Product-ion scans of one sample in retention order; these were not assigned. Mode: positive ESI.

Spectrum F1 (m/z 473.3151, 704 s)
173.035, 1046
175.115, 1340
249.067, 2172
258.192, 1689
361.191, 2333
416.269, 1287
417.249, 1207
418.247, 1153
471.343, 4370
473.311, 10000

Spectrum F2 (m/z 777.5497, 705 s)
126.022, 553
184.073, 6455
349.267, 534
365.268, 1106
366.217, 496
391.276, 601
435.274, 1392
436.275, 820
774.555, 601
777.551, 10000

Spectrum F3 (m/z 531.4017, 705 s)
177.056, 382
214.128, 392
274.261, 371
381.347, 425
390.388, 523
496.301, 469
529.387, 731
529.431, 676
529.491, 436
531.402, 10000

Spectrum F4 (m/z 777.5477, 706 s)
125.006, 509
184.075, 4014
365.269, 863
385.266, 954
392.291, 672
435.273, 1436
480.280, 872
635.559, 645
775.559, 563
777.552, 10000

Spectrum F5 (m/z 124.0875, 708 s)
83.061, 231
124.086, 10000

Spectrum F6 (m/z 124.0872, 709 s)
108.063, 327
124.087, 10000

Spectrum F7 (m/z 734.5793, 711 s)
184.074, 6006
252.268, 1515
282.282, 6606
300.296, 2208
554.516, 6206
555.515, 1770
572.523, 10000
573.523, 1497
732.487, 1917
732.537, 1917

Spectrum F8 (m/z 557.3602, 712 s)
195.134, 556
277.227, 425
297.114, 445
352.169, 455
377.169, 981
419.216, 587
420.216, 677
421.237, 779
445.414, 445
557.357, 10000

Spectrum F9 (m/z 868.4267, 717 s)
292.294, 692
501.376, 1094
561.388, 2769
562.390, 927
622.399, 1350
624.389, 1038
806.418, 1138
824.436, 948
864.570, 893
868.427, 10000

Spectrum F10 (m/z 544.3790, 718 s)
119.920, 316
172.074, 349
173.082, 750
201.117, 2583
202.118, 640
216.139, 10000
217.138, 1324
218.146, 562
541.354, 439
541.442, 691

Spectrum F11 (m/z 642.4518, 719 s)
321.241, 3203
347.257, 10000
348.260, 2295
349.171, 1029
404.224, 1464
472.284, 2163
624.444, 3826
625.444, 892
639.461, 897
642.461, 3555

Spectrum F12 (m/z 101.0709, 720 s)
98.007, 1088
101.071, 10000

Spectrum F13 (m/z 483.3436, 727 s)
109.102, 479
157.087, 559
284.241, 559
315.230, 638
367.362, 499
426.283, 659
437.342, 638
481.330, 539
481.354, 798
483.346, 10000

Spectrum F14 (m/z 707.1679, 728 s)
109.099, 269
283.050, 220
286.006, 237
355.077, 232
371.095, 216
703.511, 465
704.506, 465
705.454, 385
705.502, 693
707.169, 10000

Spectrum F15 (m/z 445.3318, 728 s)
163.121, 1021
164.119, 1021
177.913, 1199
201.114, 1582
216.140, 3418
369.333, 969
399.304, 1199
443.284, 1250
443.348, 1250
445.333, 10000

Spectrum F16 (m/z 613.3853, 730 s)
213.117, 261
433.243, 435
571.370, 717
572.375, 302
610.739, 287
611.346, 327
611.414, 440
611.451, 445
611.488, 307
613.385, 10000

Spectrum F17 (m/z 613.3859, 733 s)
93.074, 610
463.067, 610
508.421, 598
571.368, 649
596.456, 571
610.421, 584
610.462, 584
611.425, 1026
611.505, 1182
613.387, 10000

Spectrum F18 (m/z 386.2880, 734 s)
106.065, 10000
150.090, 1768
254.935, 1044
321.318, 1205
338.971, 562
339.323, 1165
357.295, 482
362.098, 522

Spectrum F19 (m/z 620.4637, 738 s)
257.213, 10000
338.277, 1805
364.262, 1672
479.442, 1572
480.451, 2074
524.504, 1605
617.438, 1805
617.500, 8662
618.512, 2207
620.472, 7124

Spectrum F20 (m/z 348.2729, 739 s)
106.066, 10000
107.069, 876
109.009, 620
155.145, 641
179.147, 1175
229.152, 662
314.265, 513
322.150, 684
329.301, 598
348.272, 684

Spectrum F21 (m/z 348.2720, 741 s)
106.065, 10000
107.065, 789
159.126, 1002
179.138, 555
216.121, 555
221.086, 448
227.115, 512
230.155, 405
308.168, 682
314.289, 490

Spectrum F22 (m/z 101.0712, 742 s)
98.007, 1105
101.070, 10000

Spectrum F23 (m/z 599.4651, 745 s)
135.116, 326
238.174, 419
313.331, 587
319.223, 605
581.453, 363
596.426, 438
596.513, 363
597.453, 2588
597.531, 1853
599.464, 10000

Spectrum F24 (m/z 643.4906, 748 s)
216.142, 415
361.231, 662
363.250, 1112
364.250, 619
473.307, 387
640.457, 394
640.526, 605
641.470, 3899
641.543, 471
643.487, 10000

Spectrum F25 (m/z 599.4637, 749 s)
138.065, 559
208.038, 621
319.226, 4395
320.166, 575
320.254, 761
596.436, 1305
596.520, 1351
597.444, 5420
597.516, 2827
599.460, 10000

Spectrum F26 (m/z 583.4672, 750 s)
111.113, 536
215.022, 466
264.270, 594
457.286, 583
497.259, 559
562.517, 757
580.475, 1561
581.464, 1189
581.501, 1224
583.469, 10000

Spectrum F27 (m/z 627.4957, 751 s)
252.232, 1030
280.228, 1181
385.265, 851
609.481, 1140
610.488, 1003
624.460, 2322
625.389, 824
625.481, 8091
625.569, 797
627.493, 10000

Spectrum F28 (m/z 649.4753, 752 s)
221.161, 869
323.263, 644
347.257, 1871
509.459, 1587
510.459, 1453
645.513, 1108
646.529, 2664
647.416, 958
647.518, 4446
649.477, 10000

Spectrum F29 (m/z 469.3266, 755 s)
83.087, 942
104.994, 3149
203.078, 844
297.199, 909
309.325, 1039
466.379, 1266
466.537, 10000
467.352, 1006
467.543, 6558
469.322, 7759

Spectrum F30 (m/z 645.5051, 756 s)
337.236, 531
362.238, 151
509.465, 140
613.450, 135
628.476, 143
629.483, 179
642.478, 917
642.550, 243
643.490, 2942
645.505, 10000

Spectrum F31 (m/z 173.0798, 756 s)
114.097, 1617
130.062, 1802
159.083, 551
173.079, 10000

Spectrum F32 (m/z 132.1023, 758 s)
86.095, 10000
97.011, 928
112.021, 1392
120.109, 493
132.104, 6987

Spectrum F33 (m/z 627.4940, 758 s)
100.126, 382
237.220, 952
294.238, 420
347.253, 401
357.206, 401
587.370, 364
609.486, 756
624.464, 793
625.481, 5688
627.490, 10000

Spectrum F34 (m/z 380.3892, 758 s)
75.028, 977
126.134, 880
137.134, 912
156.140, 847
244.137, 782
347.120, 880
352.861, 977
378.273, 1010
378.313, 1302
380.387, 10000

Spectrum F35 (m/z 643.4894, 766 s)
145.062, 1522
232.133, 1763
237.221, 1282
363.250, 4167
365.262, 2196
623.500, 2068
640.468, 1315
640.543, 1315
641.474, 4470
643.486, 10000

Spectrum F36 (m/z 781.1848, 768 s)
184.075, 2201
185.076, 436
285.000, 370
373.111, 682
777.348, 421
777.562, 486
777.605, 479
778.574, 676
779.569, 436
781.188, 10000

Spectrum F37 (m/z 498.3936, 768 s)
173.081, 553
187.101, 573
188.108, 654
201.116, 5371
202.118, 875
216.139, 10000
217.142, 1197
480.472, 604
495.335, 674
495.567, 734

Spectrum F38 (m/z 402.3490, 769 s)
113.134, 450
118.089, 581
124.050, 742
136.052, 654
137.060, 2646
138.067, 1235
177.089, 2384
192.115, 538
321.147, 480
402.350, 10000

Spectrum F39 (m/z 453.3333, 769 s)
85.102, 632
119.007, 1292
181.057, 961
187.038, 9507
188.045, 851
198.069, 687
205.050, 659
450.375, 906
451.364, 1731
453.329, 10000

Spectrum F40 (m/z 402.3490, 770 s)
83.085, 1063
113.129, 630
136.052, 1614
138.061, 1102
151.075, 906
163.081, 532
164.085, 847
177.090, 1359
178.100, 1122
402.350, 10000

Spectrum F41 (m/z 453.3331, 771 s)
119.007, 1108
187.037, 8242
188.041, 679
189.046, 499
205.046, 402
415.324, 471
450.405, 609
451.337, 734
451.415, 429
453.331, 10000

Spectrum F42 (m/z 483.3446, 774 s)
107.084, 826
119.008, 2439
186.993, 525
214.094, 563
218.158, 563
228.121, 582
254.178, 694
468.354, 638
481.309, 826
483.343, 10000

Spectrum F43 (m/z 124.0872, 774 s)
115.965, 228
124.087, 10000

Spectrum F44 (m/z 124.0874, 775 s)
83.059, 173
124.087, 10000

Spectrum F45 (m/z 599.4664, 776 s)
153.103, 1188
292.220, 1164
301.209, 1853
319.232, 1401
321.242, 2494
596.412, 1235
596.508, 1259
597.451, 2185
597.532, 7720
599.468, 10000

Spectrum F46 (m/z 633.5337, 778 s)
121.100, 505
232.139, 544
245.092, 453
336.164, 660
494.470, 531
618.435, 531
630.462, 583
630.504, 1710
631.520, 1646
633.531, 10000

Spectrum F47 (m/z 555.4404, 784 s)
142.939, 1537
252.276, 552
266.281, 448
276.135, 1385
284.294, 873
536.500, 953
537.505, 953
538.518, 1449
539.520, 480
555.437, 10000

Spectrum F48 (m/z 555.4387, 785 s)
142.939, 1736
160.951, 621
252.261, 586
276.129, 862
284.296, 1403
294.282, 552
536.502, 1816
537.505, 851
538.521, 793
555.439, 10000

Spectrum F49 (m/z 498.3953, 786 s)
188.103, 3318
216.138, 7080
217.138, 2876
234.144, 4558
259.176, 2080
495.498, 1726
495.573, 3496
496.318, 1770
496.348, 1814
498.393, 10000

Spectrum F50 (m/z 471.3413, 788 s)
133.025, 4875
167.186, 399
188.109, 413
383.289, 634
468.318, 454
468.381, 510
469.240, 441
469.361, 523
469.543, 785
471.341, 10000

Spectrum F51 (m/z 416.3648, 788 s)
113.133, 259
123.080, 303
150.069, 1008
151.076, 5840
152.080, 807
177.092, 460
191.105, 1290
192.111, 242
205.125, 875
416.366, 10000

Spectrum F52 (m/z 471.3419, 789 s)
83.985, 668
85.101, 421
129.069, 552
133.026, 4360
134.028, 610
218.118, 465
383.287, 828
413.327, 436
468.446, 552
471.341, 10000

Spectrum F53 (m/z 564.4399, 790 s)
202.125, 909
264.277, 733
520.372, 770
548.406, 7456
549.410, 2281
550.414, 482
561.132, 454
561.475, 612
562.445, 5229
564.441, 10000

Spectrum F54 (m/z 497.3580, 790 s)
115.964, 635
133.025, 4048
216.134, 919
367.194, 678
409.307, 875
416.366, 657
482.422, 700
494.565, 4026
495.553, 831
497.360, 10000

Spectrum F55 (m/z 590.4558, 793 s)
188.108, 321
202.124, 1555
217.143, 685
573.517, 386
574.430, 3120
575.430, 767
587.494, 479
587.558, 321
588.503, 424
590.462, 10000

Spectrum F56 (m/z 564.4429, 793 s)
202.125, 1072
216.141, 760
217.149, 693
264.268, 827
497.358, 1162
544.516, 1095
548.414, 3574
549.413, 1654
562.441, 3865
564.445, 10000

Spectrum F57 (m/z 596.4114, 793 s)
108.088, 1084
188.115, 995
204.102, 3318
205.108, 2146
323.155, 1438
324.155, 1527
348.169, 1172
512.313, 2301
593.487, 995
596.415, 10000

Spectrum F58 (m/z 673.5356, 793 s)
80.092, 1285
128.037, 1340
267.166, 1089
435.286, 2430
493.511, 1089
670.440, 1201
670.511, 4219
671.524, 8242
671.648, 1257
673.535, 10000

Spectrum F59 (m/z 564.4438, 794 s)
202.123, 2991
217.145, 2108
264.270, 7109
544.503, 5146
545.515, 2108
548.409, 2793
549.412, 1960
561.505, 3481
562.442, 2869
564.442, 10000

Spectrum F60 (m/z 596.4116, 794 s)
204.101, 4495
273.198, 3193
286.219, 3110
323.150, 4370
324.158, 2479
390.206, 2898
512.328, 2773
513.328, 2605
593.489, 2688
596.412, 10000

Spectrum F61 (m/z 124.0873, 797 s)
123.091, 1284
124.041, 554
124.086, 10000

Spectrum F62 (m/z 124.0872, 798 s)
83.051, 323
124.087, 10000

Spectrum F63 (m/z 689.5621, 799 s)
121.103, 674
158.990, 696
299.263, 761
365.174, 696
379.239, 870
685.553, 870
686.443, 1848
686.570, 4695
687.549, 2783
689.568, 10000

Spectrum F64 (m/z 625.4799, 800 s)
317.206, 928
319.225, 684
375.077, 406
584.772, 511
604.417, 464
622.464, 534
622.694, 511
623.465, 1868
623.532, 754
625.481, 10000

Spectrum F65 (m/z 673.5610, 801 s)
101.084, 253
216.140, 334
263.164, 253
347.260, 277
596.235, 269
656.581, 269
670.511, 946
671.438, 440
671.524, 1500
673.560, 10000

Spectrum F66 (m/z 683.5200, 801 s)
360.271, 731
369.022, 712
442.273, 1038
459.291, 731
680.482, 2212
680.554, 846
681.452, 1038
681.489, 1307
681.541, 2192
683.521, 10000

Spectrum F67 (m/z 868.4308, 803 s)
501.373, 1205
561.393, 2389
622.401, 1451
624.397, 1138
796.580, 848
824.445, 759
865.563, 781
865.603, 1205
866.594, 1541
868.431, 10000

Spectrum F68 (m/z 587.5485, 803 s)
278.117, 425
295.116, 298
308.126, 595
378.207, 649
546.387, 377
574.432, 771
584.501, 710
584.574, 407
585.531, 4998
587.547, 10000

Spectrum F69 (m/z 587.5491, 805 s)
202.123, 466
295.112, 437
308.129, 1210
378.208, 953
406.235, 437
573.527, 473
576.459, 494
584.499, 1160
585.531, 8101
587.544, 10000

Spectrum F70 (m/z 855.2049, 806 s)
299.068, 1409
356.071, 925
357.063, 1187
446.134, 724
447.116, 945
792.404, 966
835.577, 785
852.392, 1066
852.580, 1570
855.203, 10000

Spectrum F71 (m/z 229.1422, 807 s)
119.975, 1331
145.958, 1299
149.083, 876
163.965, 552
169.067, 1006
181.975, 1006
184.891, 649
186.983, 942
189.117, 552
229.142, 10000

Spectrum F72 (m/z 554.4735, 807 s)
133.026, 2416
142.940, 2886
237.221, 2686
257.248, 2013
312.255, 10000
330.262, 2986
485.360, 6948
551.443, 2013
551.551, 3757
554.476, 3188

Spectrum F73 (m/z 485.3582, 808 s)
133.025, 2681
147.048, 445
165.171, 246
257.990, 275
268.131, 294
348.711, 237
397.307, 303
472.274, 322
482.338, 237
485.358, 10000

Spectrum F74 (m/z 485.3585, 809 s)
119.008, 157
131.086, 173
133.024, 2656
134.029, 195
363.005, 130
398.314, 335
426.870, 141
467.839, 141
469.412, 141
485.359, 10000

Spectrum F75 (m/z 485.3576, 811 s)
101.066, 149
119.010, 2136
133.026, 567
150.093, 199
162.099, 187
349.777, 137
411.316, 137
412.328, 137
438.320, 230
485.360, 10000

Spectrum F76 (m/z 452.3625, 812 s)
186.057, 848
300.243, 351
410.388, 555
449.234, 351
450.241, 409
450.413, 1111
452.362, 10000

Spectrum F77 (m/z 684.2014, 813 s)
221.083, 1681
225.042, 1782
239.094, 2347
285.015, 1696
299.064, 2290
355.069, 2695
359.028, 2971
360.030, 2275
429.085, 3752
684.204, 10000

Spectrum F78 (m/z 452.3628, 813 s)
286.991, 698
342.207, 919
353.273, 404
450.327, 883
452.360, 10000

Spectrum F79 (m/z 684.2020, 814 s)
225.041, 3159
239.094, 1976
240.098, 2028
285.012, 2280
299.064, 2585
355.066, 2466
359.030, 5947
429.085, 3022
430.082, 2433
684.202, 10000

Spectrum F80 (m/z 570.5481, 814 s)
217.227, 1608
266.282, 2812
268.267, 1697
550.525, 2769
552.541, 3394
553.534, 1875
568.391, 2098
568.520, 2366
568.542, 2590
570.555, 10000

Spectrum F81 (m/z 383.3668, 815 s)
81.067, 1055
135.120, 1284
148.119, 1193
161.126, 1467
163.148, 1101
164.152, 1101
165.162, 1147
176.157, 1467
262.259, 1376
383.369, 10000

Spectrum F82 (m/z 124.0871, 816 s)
83.061, 720
124.087, 10000

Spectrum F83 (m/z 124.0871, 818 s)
83.058, 410
124.087, 10000

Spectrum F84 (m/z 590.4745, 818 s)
164.922, 434
264.270, 489
348.250, 454
352.255, 385
576.443, 551
587.491, 943
587.548, 2072
588.494, 640
588.544, 1198
590.474, 10000

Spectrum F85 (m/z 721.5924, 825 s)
300.262, 327
341.214, 381
381.304, 533
703.643, 381
718.460, 511
718.548, 327
718.611, 511
719.478, 381
719.522, 794
721.590, 10000

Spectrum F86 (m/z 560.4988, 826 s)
125.094, 177
203.180, 182
279.190, 177
429.288, 167
506.679, 177
539.455, 323
548.409, 172
557.468, 2328
558.470, 958
560.499, 10000

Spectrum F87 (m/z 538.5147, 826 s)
142.941, 555
252.269, 2136
264.270, 10000
265.272, 2102
282.277, 1863
283.282, 795
502.502, 704
520.451, 522
520.503, 4148
521.508, 1440

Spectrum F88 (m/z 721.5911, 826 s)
101.072, 525
117.091, 510
399.279, 554
705.120, 583
717.756, 496
718.567, 641
718.611, 671
719.518, 787
719.609, 554
721.592, 10000

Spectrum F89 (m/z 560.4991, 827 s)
444.380, 122
499.372, 133
538.415, 133
539.467, 251
545.499, 161
547.910, 118
557.471, 1028
557.540, 154
558.476, 355
560.498, 10000

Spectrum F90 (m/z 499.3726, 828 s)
133.025, 2333
134.025, 316
135.002, 158
147.043, 255
220.820, 227
287.148, 234
374.664, 255
411.316, 427
475.395, 165
499.372, 10000

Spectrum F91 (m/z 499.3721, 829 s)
79.053, 93
119.008, 83
133.025, 1837
147.041, 86
264.268, 86
399.238, 86
411.312, 322
496.205, 93
496.500, 83
499.373, 10000

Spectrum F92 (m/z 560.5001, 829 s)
133.103, 344
248.247, 290
399.355, 235
544.464, 580
557.329, 362
557.403, 389
557.463, 1151
557.513, 308
558.467, 389
560.498, 10000

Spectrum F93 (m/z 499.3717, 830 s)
133.025, 2487
147.038, 95
203.024, 75
410.776, 95
411.318, 234
469.294, 104
473.373, 95
479.312, 98
497.281, 87
499.372, 10000

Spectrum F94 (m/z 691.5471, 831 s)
183.063, 356
223.134, 539
242.151, 292
353.267, 301
630.886, 356
688.547, 1060
688.601, 311
689.163, 429
689.571, 2109
691.548, 10000

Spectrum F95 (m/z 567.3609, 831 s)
251.235, 922
264.271, 3252
282.280, 971
310.317, 1044
499.373, 10000
500.375, 3884
546.344, 922
546.545, 1893
565.562, 1650
567.365, 4612

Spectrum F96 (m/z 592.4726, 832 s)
174.093, 365
202.123, 939
217.149, 360
511.331, 376
548.414, 411
576.442, 3286
577.446, 1229
578.450, 355
590.472, 1725
592.473, 10000

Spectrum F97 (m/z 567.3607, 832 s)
76.039, 1976
133.026, 2964
237.229, 1129
264.266, 2517
327.344, 1035
499.371, 10000
500.375, 3105
525.312, 1412
546.518, 1835
567.364, 6963

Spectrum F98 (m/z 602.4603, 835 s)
293.145, 913
321.139, 1812
322.142, 1553
516.347, 944
544.380, 1187
587.427, 898
599.355, 1005
599.541, 5527
600.541, 1309
602.461, 10000

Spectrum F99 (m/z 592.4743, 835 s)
188.109, 220
202.124, 782
217.146, 438
548.412, 444
576.445, 2781
577.449, 639
578.456, 288
589.559, 216
590.475, 679
592.475, 10000

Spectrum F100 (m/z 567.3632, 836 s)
133.025, 1545
142.938, 1483
264.269, 4480
265.270, 3345
282.273, 1703
499.375, 10000
500.372, 1609
546.524, 4006
547.532, 1766
567.365, 3345

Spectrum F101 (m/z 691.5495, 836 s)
108.087, 523
371.264, 650
415.283, 1172
560.507, 618
687.212, 634
687.581, 840
688.560, 2551
689.261, 713
689.587, 3186
691.551, 10000

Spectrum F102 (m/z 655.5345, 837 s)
309.930, 541
347.252, 415
363.251, 390
586.509, 641
651.508, 440
651.582, 390
652.496, 1144
652.633, 390
653.537, 6880
655.527, 10000

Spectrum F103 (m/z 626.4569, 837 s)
202.126, 959
338.182, 1339
349.184, 1388
350.181, 728
366.215, 1570
561.504, 1025
610.435, 1107
612.436, 793
624.544, 777
626.460, 10000

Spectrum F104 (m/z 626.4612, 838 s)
306.157, 524
338.179, 683
350.182, 732
366.224, 512
542.360, 451
560.499, 598
576.440, 842
610.416, 805
623.544, 549
626.459, 10000

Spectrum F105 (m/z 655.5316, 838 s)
147.078, 452
263.200, 452
346.135, 397
558.595, 452
586.512, 1123
587.510, 575
652.588, 479
652.633, 589
653.520, 5327
655.526, 10000

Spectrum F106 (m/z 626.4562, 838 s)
306.153, 486
338.180, 829
349.178, 628
366.195, 930
560.506, 595
582.400, 544
610.424, 595
611.432, 494
623.536, 536
626.456, 10000

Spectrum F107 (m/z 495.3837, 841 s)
105.999, 767
133.024, 682
217.111, 739
327.210, 654
405.263, 938
444.821, 1136
453.262, 1307
493.310, 710
493.447, 739
495.386, 10000

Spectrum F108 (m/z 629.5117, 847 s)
202.136, 731
325.219, 626
345.000, 643
347.257, 1078
366.214, 748
562.505, 1495
626.465, 1704
627.490, 1965
627.585, 1757
629.510, 10000

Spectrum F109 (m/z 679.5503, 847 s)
90.060, 590
284.856, 555
537.486, 1180
538.475, 734
643.933, 573
653.451, 537
676.451, 1109
677.513, 626
677.570, 787
679.546, 10000

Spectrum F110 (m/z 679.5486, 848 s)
179.150, 665
268.311, 560
420.363, 560
513.402, 718
537.473, 543
563.368, 753
676.457, 578
677.506, 911
677.575, 560
679.547, 10000

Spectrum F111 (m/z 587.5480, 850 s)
114.107, 298
270.287, 395
334.237, 387
576.443, 484
577.434, 274
584.561, 742
585.471, 411
585.510, 371
585.562, 331
587.548, 10000

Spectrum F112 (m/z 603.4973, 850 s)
164.919, 2141
204.112, 599
273.181, 584
347.259, 973
348.266, 599
439.148, 554
600.499, 614
600.543, 1437
601.494, 554
603.495, 10000

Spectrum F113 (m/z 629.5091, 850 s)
170.893, 816
215.154, 878
370.244, 755
371.107, 837
531.445, 1163
625.825, 1021
626.487, 1285
627.495, 1959
627.538, 939
629.512, 10000

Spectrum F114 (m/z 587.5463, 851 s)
264.280, 312
283.286, 349
472.404, 359
516.867, 340
566.562, 404
576.440, 726
577.455, 441
584.521, 524
585.490, 331
587.552, 10000

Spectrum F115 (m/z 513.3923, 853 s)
133.024, 1526
173.080, 361
289.170, 430
338.381, 499
352.815, 388
406.924, 361
441.152, 361
443.223, 513
450.537, 361
513.390, 10000

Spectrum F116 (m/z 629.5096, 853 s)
226.953, 394
347.261, 941
593.468, 323
614.509, 305
626.461, 331
626.547, 358
627.228, 376
627.490, 896
627.539, 466
629.510, 10000

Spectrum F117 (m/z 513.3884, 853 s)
85.026, 364
133.024, 4187
134.027, 789
184.893, 440
207.070, 395
226.259, 668
354.175, 546
425.328, 562
511.302, 379
513.392, 10000

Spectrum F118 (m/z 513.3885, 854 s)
123.045, 348
133.024, 3630
233.157, 478
317.674, 315
361.910, 272
411.797, 304
425.318, 478
510.459, 315
510.581, 293
513.390, 10000

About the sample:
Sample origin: Mus musculus
Acquired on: maXis
Preparation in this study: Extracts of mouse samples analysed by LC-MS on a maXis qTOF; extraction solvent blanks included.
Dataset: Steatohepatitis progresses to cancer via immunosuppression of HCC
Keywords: HCC, NAFLD, NASH
